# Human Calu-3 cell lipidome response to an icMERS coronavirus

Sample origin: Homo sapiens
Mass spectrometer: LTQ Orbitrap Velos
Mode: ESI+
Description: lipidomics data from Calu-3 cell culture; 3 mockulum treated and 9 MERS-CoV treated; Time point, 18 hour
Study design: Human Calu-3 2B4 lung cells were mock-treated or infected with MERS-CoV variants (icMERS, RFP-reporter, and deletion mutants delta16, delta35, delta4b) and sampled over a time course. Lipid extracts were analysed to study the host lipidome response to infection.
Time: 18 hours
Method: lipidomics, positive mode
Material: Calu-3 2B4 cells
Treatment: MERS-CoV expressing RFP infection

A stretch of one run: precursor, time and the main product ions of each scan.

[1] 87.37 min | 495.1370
**abundant (>30%)** 259.064 439.201 383.139
**less abundant (5-30%)** 327.076
**low abundance (<5%)** 217.017 109.101

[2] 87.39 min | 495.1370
**abundant (>30%)** 259.021 439.237
**less abundant (5-30%)** 477.393 435.289 413.191 476.487
**low abundance (<5%)** 437.231 459.490 383.207 434.506 478.487 433.401 393.279

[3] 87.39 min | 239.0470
**abundant (>30%)** 196.039 116.967 197.040 179.026 195.035 138.000
**less abundant (5-30%)** 117.971 180.994 162.000 182.153
**low abundance (<5%)** 222.185 134.978 135.981 196.168 156.010 152.890 138.984 180.010 179.077 164.143

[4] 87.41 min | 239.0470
**abundant (>30%)** 178.972 195.986 196.987 221.117 194.977
**less abundant (5-30%)** 182.199 222.219 132.990 178.110 220.272 193.163 181.030
**low abundance (<5%)** 138.080 164.138 180.049 124.125 203.114 211.018 183.093

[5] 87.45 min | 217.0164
**abundant (>30%)** 156.993 173.060 154.954
**less abundant (5-30%)** 199.097 175.050 156.131 175.953 157.981 198.128 115.017 111.016
**low abundance (<5%)** 173.934 147.076 159.176 114.063 189.168 124.984 143.049 190.245

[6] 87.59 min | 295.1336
**abundant (>30%)** 277.094 237.061
**less abundant (5-30%)** 235.123 178.991 278.177 249.192 221.104 207.057 251.292 177.087 259.206 267.278 123.020 253.106
**low abundance (<5%)** 236.102 211.096 193.036 165.099 195.123 285.716 111.083 149.184

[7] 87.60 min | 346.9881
**abundant (>30%)** 104.992 286.978 285.178 259.163
**less abundant (5-30%)** 213.190 114.886 186.995 211.134 126.042 122.065 333.861 291.334 235.861

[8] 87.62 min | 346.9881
**abundant (>30%)** 329.220 287.122 289.118
**less abundant (5-30%)** 264.984 328.225 207.067 301.148 262.056 291.164 209.050 311.299 259.192 305.227 261.148 285.141 330.229 181.076 203.139 303.040 186.887 177.164 191.111

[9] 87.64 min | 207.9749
**abundant (>30%)** 190.166 191.109 166.045 189.175
**less abundant (5-30%)** 151.111 122.122 162.110 125.061 166.916 150.165 165.172 137.056 124.105 105.132 152.127 146.965 110.055 98.092 84.002 108.093 180.151 179.155

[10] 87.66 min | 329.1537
**abundant (>30%)** 98.983 255.119
**less abundant (5-30%)** 183.062 197.077 123.041 269.962 137.057 181.082 266.003 268.263 207.973 234.037 154.072 197.114 224.977 209.093 107.083 239.088 131.083 183.775 219.957 269.319

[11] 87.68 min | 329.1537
**abundant (>30%)** 253.007 255.122 311.271 251.016 269.172 197.107
**less abundant (5-30%)** 183.055 271.163 247.074 181.134 137.007 312.178 175.046 123.070 209.054 169.008 270.182 239.224 187.172 177.044 287.103 121.102

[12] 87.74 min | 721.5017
**abundant (>30%)** 703.731 661.429 663.300 704.570 637.236
**less abundant (5-30%)** 639.314 636.308 686.540 678.484 702.716 605.460 677.439 711.947 645.291 658.188 615.719 465.320 633.563 505.423 551.152 493.451 647.527

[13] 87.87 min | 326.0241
**abundant (>30%)** 266.986 224.978
**less abundant (5-30%)** 223.994 267.009 249.973 98.984 266.005 267.993
**low abundance (<5%)** 233.036 163.034 174.992 153.069 197.078

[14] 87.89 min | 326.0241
**abundant (>30%)** 266.990 309.194
**less abundant (5-30%)** 251.013 245.068 310.248 197.044 308.369 132.982 175.010 268.133 285.263 253.162 269.203
**low abundance (<5%)** 266.092 195.072 239.182 318.349 181.085 177.040 291.053 163.003 183.136

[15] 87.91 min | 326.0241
**abundant (>30%)** 266.007 308.201 267.002
**less abundant (5-30%)** 307.238 265.165 309.206 244.068 284.087 291.293 251.102 268.136
**low abundance (<5%)** 194.075 237.270 279.273 289.341 252.073 282.183 241.274 123.112 233.226 181.086 281.209

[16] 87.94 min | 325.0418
**abundant (>30%)** 264.945 307.288 265.971
**less abundant (5-30%)** 267.056 306.283 289.297 243.003 237.119 251.225 283.244 279.227 180.972 205.204 253.196 207.224 123.068
**low abundance (<5%)** 308.261 223.218 165.121 193.156 282.147 252.095

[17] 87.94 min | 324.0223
**abundant (>30%)** 264.986 264.002
**less abundant (5-30%)** 222.976 238.999

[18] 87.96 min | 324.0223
**abundant (>30%)** 306.255 264.023 265.029 305.301 307.185
**less abundant (5-30%)** 266.127 239.075 180.011 235.148 289.289 242.127 263.269 179.096 288.258 181.067 209.025 278.229 277.229 262.196 296.250 267.143 197.200

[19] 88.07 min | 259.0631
**abundant (>30%)** 216.953 241.183 156.909
**less abundant (5-30%)** 242.070 177.032 199.101 199.979 240.206 201.107 123.010 174.019 198.183 223.160 175.059 203.089 215.117
**low abundance (<5%)** 113.059 75.959 227.155 182.027 204.117 152.879

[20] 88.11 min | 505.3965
**abundant (>30%)** 487.498 445.224 496.813
**less abundant (5-30%)** 447.342 488.391 423.208 420.060 417.366 469.303 497.524 486.898 420.983 446.244 347.166 387.232 389.409 461.394 361.013 448.496 373.437 462.684
**low abundance (<5%)** 323.234

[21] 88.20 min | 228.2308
**abundant (>30%)** 210.182 128.004 167.937 211.117
**less abundant (5-30%)** 170.163 182.174 186.152 112.128 126.087 193.137 187.048 192.125 152.136 200.218 164.087 140.061 151.179
**low abundance (<5%)** 184.139 88.108 167.103 114.108 142.081

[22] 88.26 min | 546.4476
**abundant (>30%)** 529.395 528.487
**less abundant (5-30%)** 461.069 486.352 447.450 488.418 487.474 489.324 464.906 527.800 501.337 510.692 463.796 475.104 462.094 503.566 458.429 441.270
**low abundance (<5%)** 361.369 459.302 502.275 383.085

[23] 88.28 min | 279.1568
**abundant (>30%)** 149.023 261.220 261.142
**less abundant (5-30%)** 191.103 109.100 221.117 261.179 205.082 223.072 170.170 167.070 128.026 251.929

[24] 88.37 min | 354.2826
**abundant (>30%)** 102.999 175.014 337.229
**less abundant (5-30%)** 336.249 294.114
**low abundance (<5%)** 318.312 294.991 296.175 266.966 269.031 297.169 266.171 163.109 270.091

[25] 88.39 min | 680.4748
**abundant (>30%)** 662.579 663.598 595.353 622.660 620.458
**less abundant (5-30%)** 624.538 621.454 598.356 661.807 599.219 619.429 623.403 612.223 594.346 606.610 596.304 672.333 671.259 637.769 668.592 311.310 618.422

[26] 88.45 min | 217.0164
**abundant (>30%)** 157.037 199.090 173.018
**less abundant (5-30%)** 155.132 158.058 200.149 175.148 111.047 114.063 115.034
**low abundance (<5%)** 176.141 189.777 159.029 129.036 132.054 80.993 133.112 180.967

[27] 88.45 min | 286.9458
**abundant (>30%)** 104.992
**less abundant (5-30%)** 177.067
**low abundance (<5%)** 204.955 205.044

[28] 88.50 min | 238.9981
**abundant (>30%)** 196.039 116.967 195.035
**less abundant (5-30%)** 117.971 238.999 197.040 179.026 138.000 180.994 162.000
**low abundance (<5%)** 134.978 182.154

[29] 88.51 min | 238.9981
**abundant (>30%)** 195.991 178.976 195.005
**less abundant (5-30%)** 196.993 221.112 178.083 182.125 222.156
**low abundance (<5%)** 133.047 220.134 193.140

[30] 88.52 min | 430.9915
**abundant (>30%)** 98.984 311.293 104.992
**less abundant (5-30%)** 312.296 208.953
**low abundance (<5%)** 210.948 316.922 344.678 343.014 95.085 123.079 246.951

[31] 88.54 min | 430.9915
**abundant (>30%)** 320.997 311.350 413.371 349.114 318.924 104.965
**less abundant (5-30%)** 371.212 343.150 237.054 346.167 373.072 412.457 208.982 395.278 388.386 370.449 389.200 313.275 345.238 422.482 211.027 259.188

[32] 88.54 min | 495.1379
**abundant (>30%)** 259.064 439.202
**less abundant (5-30%)** 383.139

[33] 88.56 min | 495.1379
**abundant (>30%)** 259.004 439.229
**less abundant (5-30%)** 477.387 435.254 413.319 476.415 437.216
**low abundance (<5%)** 409.906 478.288 383.156 421.304 452.928 459.350

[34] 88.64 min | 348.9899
**abundant (>30%)** 331.262 289.275
**less abundant (5-30%)** 291.222 267.057 261.237 307.251 330.328 305.235 275.215 303.349 195.224 149.144 247.084 293.271 291.983 185.074 306.334 235.991 109.090 313.293 251.237 179.096

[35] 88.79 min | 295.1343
**abundant (>30%)** 277.203 237.123
**less abundant (5-30%)** 235.155 259.282 278.306 207.180 179.113 249.235 253.170 123.059 238.170 221.081 149.141 181.077
**low abundance (<5%)** 233.240 141.105 225.159 252.137 156.908 137.080 236.061 211.135

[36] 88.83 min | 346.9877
**abundant (>30%)** 329.277
**less abundant (5-30%)** 287.088 289.189 311.290 264.999 301.271 193.066 186.958 328.265 305.179 282.826 303.162 285.175 259.091 221.187 233.234 261.160 120.989 286.193 191.189 319.298 273.221

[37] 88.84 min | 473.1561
**abundant (>30%)** 417.217 195.035 237.082 361.155
**less abundant (5-30%)** 104.992 296.940 103.075 116.967
**low abundance (<5%)** 109.101 211.092 457.511 207.963 346.408 226.954 176.198

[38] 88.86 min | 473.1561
**abundant (>30%)** 237.093 417.250 455.415
**less abundant (5-30%)** 413.257 456.366 415.212 195.046 454.369 388.038 399.379 391.030 385.331 412.351
**low abundance (<5%)** 289.087 311.290 389.162 341.202 436.808 411.324 343.242 303.101 435.046

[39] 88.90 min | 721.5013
**abundant (>30%)** 703.643 661.345 663.488 636.310 704.589
**less abundant (5-30%)** 639.342 591.524 675.027 662.365 702.631 677.635 437.284 679.601 637.188 449.401 640.245 477.469 579.213 561.312 184.031 606.550 535.400

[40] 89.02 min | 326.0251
**abundant (>30%)** 266.986 224.978
**less abundant (5-30%)** 223.994 267.010 98.984 249.973 266.005 267.992
**low abundance (<5%)** 233.036 163.034 174.992 197.078 153.069 137.057

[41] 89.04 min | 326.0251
**abundant (>30%)** 266.981 250.945
**less abundant (5-30%)** 309.306 245.068 197.012 285.170 308.211 253.170 266.255 137.042 310.252 133.004
**low abundance (<5%)** 269.086 268.135 177.112 283.184 165.042 174.898 195.158 284.164 318.104 239.112

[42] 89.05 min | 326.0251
**abundant (>30%)** 266.988 266.005 224.978
**less abundant (5-30%)** 223.978
**low abundance (<5%)** 222.993 265.004

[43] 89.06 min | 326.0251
**abundant (>30%)** 265.964 308.180
**less abundant (5-30%)** 267.072 307.251 309.147 284.038 264.988 244.050
**low abundance (<5%)** 289.226 233.174 280.243 252.167 291.247 241.050 123.027 268.057 180.147 183.063 238.129 283.072 207.109 211.112

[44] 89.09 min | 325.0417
**abundant (>30%)** 264.967 307.287
**less abundant (5-30%)** 266.028 267.043 306.240 283.188 243.031 237.117 279.196 193.094 251.204 308.187 289.316 181.039 179.034 223.133 207.133 233.218
**low abundance (<5%)** 263.312 219.127 208.945 281.163

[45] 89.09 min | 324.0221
**abundant (>30%)** 264.986 264.002
**less abundant (5-30%)** 222.976 238.999

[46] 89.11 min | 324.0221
**abundant (>30%)** 306.218 264.999 264.036 305.283 307.166
**less abundant (5-30%)** 266.116 238.995 263.226 280.348 281.206 282.301 277.160 267.165 165.031 287.263 235.173 261.267 180.011 223.168 279.253 296.224 123.090

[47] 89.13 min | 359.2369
**abundant (>30%)** 341.197 299.143 317.112
**less abundant (5-30%)** 342.085 315.143 284.989 275.010 271.144 274.050 179.040 297.157 323.193 213.120 276.990 301.070 227.090 287.276 289.303 316.155 350.821 273.091 181.139

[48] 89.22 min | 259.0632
**abundant (>30%)** 216.978 241.186 156.938
**less abundant (5-30%)** 199.149 177.056 242.125 201.088 198.117 231.195 203.198 216.094 174.082 226.217 185.093 215.167 155.050
**low abundance (<5%)** 223.193 212.835 160.086 175.007 147.108 96.897

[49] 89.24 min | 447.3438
**abundant (>30%)** 289.064 141.040 307.141
**less abundant (5-30%)** 85.066 99.025 148.934 429.272
**low abundance (<5%)** 387.098 431.094 83.054 430.236 166.987 140.003

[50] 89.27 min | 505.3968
**abundant (>30%)** 487.404 496.977 488.346 445.332
**less abundant (5-30%)** 447.427 423.044 421.039 417.391 443.515 419.885 446.235 469.522 462.473 424.145 391.294 387.155 497.701 433.757 470.330 463.307 341.146 375.657

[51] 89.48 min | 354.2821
**abundant (>30%)** 102.983 175.077 337.295
**less abundant (5-30%)** 336.275 294.183
**low abundance (<5%)** 295.243 269.221 266.201 272.169 296.224 297.165

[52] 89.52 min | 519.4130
**abundant (>30%)** 501.469 459.260
**less abundant (5-30%)** 461.274 502.329 437.195 434.004 476.359 445.250 457.440 483.458 475.410 431.446 435.071 460.404 371.351 387.289 277.194 448.272 447.445 311.243
**low abundance (<5%)** 430.800 419.365

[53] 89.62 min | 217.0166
**abundant (>30%)** 157.083 199.101 173.007 155.011
**less abundant (5-30%)** 175.044 157.985 114.990 134.969
**low abundance (<5%)** 176.022 128.889 111.082 159.177 171.212 200.137 161.027 109.048

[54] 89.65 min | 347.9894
**abundant (>30%)** 184.985 104.992 288.982
**less abundant (5-30%)** 331.232 193.081 102.057 162.167 119.074 95.085 253.726 192.190 198.059

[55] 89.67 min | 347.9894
**abundant (>30%)** 331.262 289.168
**less abundant (5-30%)** 267.025 291.091 261.202 288.268 313.226 303.273 186.920 242.991 209.088 293.276 247.136 332.215 177.112 305.277 163.050 104.987 307.976 148.979 125.007 287.200

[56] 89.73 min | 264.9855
**abundant (>30%)** 222.976 264.986
**less abundant (5-30%)** 223.977 221.992
**low abundance (<5%)** 247.241 224.978 247.970

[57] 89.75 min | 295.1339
**abundant (>30%)** 179.026 277.211 207.098 277.138 235.131 237.107 213.010 178.972 123.041 138.000
**less abundant (5-30%)** 237.056 277.169 197.036 248.262 173.159 99.044 122.165 130.001

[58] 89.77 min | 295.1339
**abundant (>30%)** 277.173 237.067
**less abundant (5-30%)** 235.189 179.003 278.214 259.223 221.201 253.158 122.968 249.294
**low abundance (<5%)** 207.124 241.251 276.198 177.127 239.147 99.046 181.075 225.278 149.061 217.139 252.030 191.118

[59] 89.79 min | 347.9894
**abundant (>30%)** 330.209 288.142 329.282
**less abundant (5-30%)** 331.298 290.096 306.122 289.213 259.227 307.051 312.275 263.038 134.972 266.007 300.934 193.203 157.137 182.183 248.196 326.851 291.118 229.142 324.933

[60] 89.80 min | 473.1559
**abundant (>30%)** 417.218 195.035 237.082 361.155
**less abundant (5-30%)** 103.075 104.992 116.968 269.135
**low abundance (<5%)** 126.913 258.068 223.090 385.231 281.941 369.712 143.998 314.028 106.048 123.117

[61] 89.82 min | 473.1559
**abundant (>30%)** 237.017 417.264
**less abundant (5-30%)** 455.390 195.043 413.299 415.226 391.017 454.437 399.346 429.298 388.097 437.376 456.386
**low abundance (<5%)** 397.393 341.277 385.338 414.241 465.187 333.211 389.030 211.078 386.815

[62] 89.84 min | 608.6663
**abundant (>30%)** 608.673
**less abundant (5-30%)** 591.509 590.592 552.352
**low abundance (<5%)** 551.327 549.325 548.282 296.264 592.381 496.312 523.112 550.449 527.280 297.255 524.170 572.385 469.448 463.416 526.328 564.572 565.385 309.231

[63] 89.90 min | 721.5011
**abundant (>30%)** 703.675 661.506 636.762
**less abundant (5-30%)** 702.744 639.186 663.507 704.576 662.783 685.643 537.322 485.516 633.197 492.375 660.846 469.408 575.579 640.122 634.009 184.012 664.379 465.440 686.794

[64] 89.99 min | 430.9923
**abundant (>30%)** 98.984 104.992 311.293 208.952
**less abundant (5-30%)** 210.950 312.296 343.017
**low abundance (<5%)** 184.985 318.920 320.917 265.264 212.900 322.755 293.281 264.986 397.094

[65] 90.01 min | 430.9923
**abundant (>30%)** 311.305 320.932 413.385 349.142 319.019 371.228
**less abundant (5-30%)** 104.995 373.113 237.139 343.115 412.331 372.279 395.237 346.204 414.360 369.290 210.995 370.323 259.124 388.287 422.238 342.105
